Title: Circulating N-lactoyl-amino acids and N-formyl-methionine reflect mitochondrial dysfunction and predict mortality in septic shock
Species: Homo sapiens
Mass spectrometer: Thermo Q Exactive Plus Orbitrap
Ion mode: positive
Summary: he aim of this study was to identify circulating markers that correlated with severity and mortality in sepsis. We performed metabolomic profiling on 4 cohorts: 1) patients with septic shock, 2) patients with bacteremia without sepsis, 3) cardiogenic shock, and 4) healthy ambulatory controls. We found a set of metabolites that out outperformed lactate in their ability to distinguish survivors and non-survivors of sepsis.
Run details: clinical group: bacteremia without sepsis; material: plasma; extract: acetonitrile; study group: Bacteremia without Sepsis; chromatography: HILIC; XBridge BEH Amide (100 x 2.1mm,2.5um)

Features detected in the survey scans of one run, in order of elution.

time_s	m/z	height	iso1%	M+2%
278	246.991	4.5e4	-	-
278	95.024	3.8e4	-	-
278	148.039	3.6e4	-	-
279	221.186	7.8e5	-	-
279	260.149	5.1e5	-	-
279	177.135	3.5e5	-	-
279	246.134	2.5e5	-	-
279	144.927	1.9e5	-	-
279	219.972	1.6e5	-	-
279	263.985	1.4e5	-	-
279	152.071	1.4e5	-	-
279	350.121	1.3e5	-	-
279	328.139	1.2e5	-	-
279	334.159	1.1e5	-	-
279	82.945	9.9e4	-	-
279	356.141	9.8e4	-	-
279	118.789	9.6e4	-	-
279	132.989	8.3e4	-	-
279	244.017	6.9e4	-	-
279	146.980	6.5e4	-	-
279	235.946	5.1e4	-	-
279	115.095	4.1e4	-	-
279	87.055	3.8e4	-	-
280	86.096	9.5e5	-	-
280	80.948	2.2e5	-	-
280	194.045	1.4e5	-	-
280	222.017	9.9e4	-	-
280	189.069	8.9e4	-	-
280	107.967	8.1e4	-	-
280	168.946	7.6e4	-	-
280	117.389	7.3e4	-	-
280	141.065	6.2e4	-	-
280	245.037	5.6e4	-	-
280	174.015	4.2e4	-	-
280	73.089	4.0e4	-	-
280	187.126	3.2e4	-	-
281	119.084	7.1e5	13	12
281	118.043	4.9e5	-	-
281	578.317	8.5e4	-	-
281	96.922	4.8e4	-	-
281	168.096	4.6e4	-	-
281	339.038	4.5e4	-	-
281	88.039	3.2e4	-	-
283	249.992	1.3e5	-	-
283	166.108	6.7e4	-	-
283	228.232	4.8e4	-	-
283	227.103	3.6e4	-	-
284	98.096	2.8e5	-	-
284	257.977	2.5e5	-	-
284	118.130	2.2e5	-	-
284	136.022	1.7e5	-	-
284	490.990	1.5e5	-	-
284	202.155	1.3e5	-	-
284	654.026	5.9e4	-	-
284	859.046	5.4e4	-	-
284	249.037	4.7e4	-	-
285	433.031	8.6e5	11	-
285	233.063	7.6e5	8	-
285	242.003	6.9e5	6	8
285	226.045	4.4e5	10	-
285	258.108	3.9e5	-	-
285	126.066	3.0e5	-	-
285	449.005	2.0e5	-	-
285	107.049	8.8e4	-	-
285	636.087	8.5e4	-	-
285	223.055	8.0e4	-	-
285	184.047	6.0e4	-	-
285	123.055	5.1e4	-	-
285	210.074	4.3e4	-	-
285	172.072	4.3e4	-	-
285	359.135	3.5e4	-	-
285	206.987	3.3e4	-	-
286	307.026	9.2e5	-	-
286	427.023	7.4e5	13	9
286	799.110	6.8e5	30	6
286	95.049	5.9e5	-	-
286	243.984	3.1e5	-	-
286	306.030	2.7e5	-	-
286	638.052	2.4e5	23	-
286	148.114	2.3e5	-	-
286	843.074	2.3e5	30	-
286	121.065	2.3e5	-	-
286	206.028	1.8e5	-	-
286	616.071	1.7e5	24	-
286	185.005	1.5e5	-	-
286	323.000	1.4e5	-	-
286	385.003	1.2e5	-	-
286	815.084	1.1e5	-	-
286	821.091	1.1e5	36	-
286	220.037	9.1e4	-	-
286	201.160	9.1e4	-	-
286	576.301	8.6e4	-	-
286	137.060	8.0e4	-	-
286	172.083	7.3e4	-	-
286	141.041	6.7e4	-	-
286	237.087	5.7e4	-	-
286	109.065	4.8e4	-	-
286	185.128	4.5e4	-	-
286	417.099	4.5e4	-	-
286	544.058	4.0e4	-	-
